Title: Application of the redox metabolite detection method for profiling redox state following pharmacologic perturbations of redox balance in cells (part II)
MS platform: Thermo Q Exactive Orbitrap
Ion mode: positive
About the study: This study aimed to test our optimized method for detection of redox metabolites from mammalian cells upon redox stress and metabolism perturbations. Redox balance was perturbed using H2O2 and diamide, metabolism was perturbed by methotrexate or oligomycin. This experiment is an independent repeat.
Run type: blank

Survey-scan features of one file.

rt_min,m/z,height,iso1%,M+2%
5.57,170.118,5.5e4,-,-
5.57,101.107,5.3e4,-,-
5.57,212.164,5.3e4,-,-
5.57,561.473,4.6e4,-,-
5.60,415.042,5.9e4,-,-
5.60,237.170,5.4e4,-,-
5.60,272.258,4.7e4,-,-
5.64,91.054,4.7e4,-,-
5.71,212.105,5.4e4,-,-
5.71,139.017,5.2e4,-,-
5.71,236.222,4.7e4,-,-
5.75,212.087,4.7e4,-,-
5.75,446.347,4.6e4,-,-
5.79,232.169,5.2e4,-,-
5.79,312.228,5.1e4,-,-
5.82,146.980,4.2e5,-,-
5.82,193.095,9.0e4,-,-
5.82,212.085,6.9e4,-,-
5.82,142.086,5.6e4,-,-
5.82,186.185,5.6e4,-,-
5.82,168.123,5.2e4,-,-
5.82,180.102,5.0e4,-,-
5.82,278.203,4.7e4,-,-
5.82,213.185,4.6e4,-,-
5.86,212.106,7.3e4,-,-
5.90,129.139,7.5e4,-,-
5.93,257.153,8.1e4,-,-
6.04,225.196,4.5e4,-,-
6.15,256.059,5.8e4,-,-
6.15,191.128,5.3e4,-,-
6.19,212.106,6.3e4,-,-
6.22,181.122,5.5e4,-,-
6.26,362.023,6.5e4,-,-
6.26,236.073,5.4e4,-,-
6.30,296.052,9.4e4,-,-
6.30,336.326,6.3e4,-,-
6.33,212.106,7.3e4,-,-
6.33,170.165,4.9e4,-,-
6.37,139.018,5.2e4,-,-
6.37,125.096,5.0e4,-,-
6.41,403.305,5.2e4,-,-
6.55,212.105,7.1e4,-,-
6.55,215.094,4.5e4,-,-
6.55,388.254,4.5e4,-,-
6.59,234.918,2.0e5,-,-
6.59,139.017,6.6e4,-,-
6.59,156.138,5.8e4,-,-
6.59,226.159,5.3e4,-,-
6.62,760.219,6.8e4,-,-
6.62,212.084,6.2e4,-,-
6.62,212.086,5.4e4,-,-
6.62,250.891,5.2e4,-,-
6.62,225.196,4.9e4,-,-
6.62,214.180,4.9e4,-,-
6.62,465.377,4.9e4,-,-
6.62,306.300,4.9e4,-,-
6.62,373.069,4.7e4,-,-
6.66,235.154,5.8e4,-,-
6.70,356.006,4.5e4,-,-
6.81,166.975,8.1e4,-,-
6.81,247.227,6.0e4,-,-
6.84,212.105,8.4e4,-,-
6.84,179.064,4.8e4,-,-
6.84,212.143,4.5e4,-,-
6.88,185.117,6.0e4,-,-
6.88,102.128,5.5e4,-,-
6.88,228.123,4.8e4,-,-
6.92,471.105,5.4e4,-,-
6.92,267.172,4.8e4,-,-
6.92,252.025,4.6e4,-,-
6.95,270.217,8.6e4,-,-
6.95,177.091,5.8e4,-,-
6.95,225.196,5.1e4,-,-
6.95,153.051,4.7e4,-,-
6.95,294.227,4.5e4,-,-
6.95,283.175,4.5e4,-,-
6.99,118.086,3.0e6,-,-
6.99,130.159,2.2e6,-,-
6.99,171.113,2.1e6,-,-
6.99,383.399,3.6e5,-,-
6.99,274.910,1.1e5,-,-
6.99,86.060,7.7e4,-,-
6.99,139.018,6.6e4,-,-
6.99,284.206,5.3e4,-,-
6.99,375.066,4.9e4,-,-
7.03,340.882,6.3e4,-,-
7.03,383.217,5.2e4,-,-
7.06,384.403,9.4e4,-,-
7.06,403.305,5.2e4,-,-
7.06,297.960,4.8e4,-,-
7.10,257.153,1.1e5,-,-
7.10,90.091,5.8e4,-,-
7.10,88.112,5.2e4,-,-
7.10,198.112,4.5e4,-,-
7.14,686.200,5.1e4,-,-
7.28,177.149,4.9e4,-,-
7.32,212.033,1.2e5,-,-
7.35,168.946,1.2e5,-,-
7.35,139.018,7.7e4,-,-
7.39,128.954,1.1e6,-,-
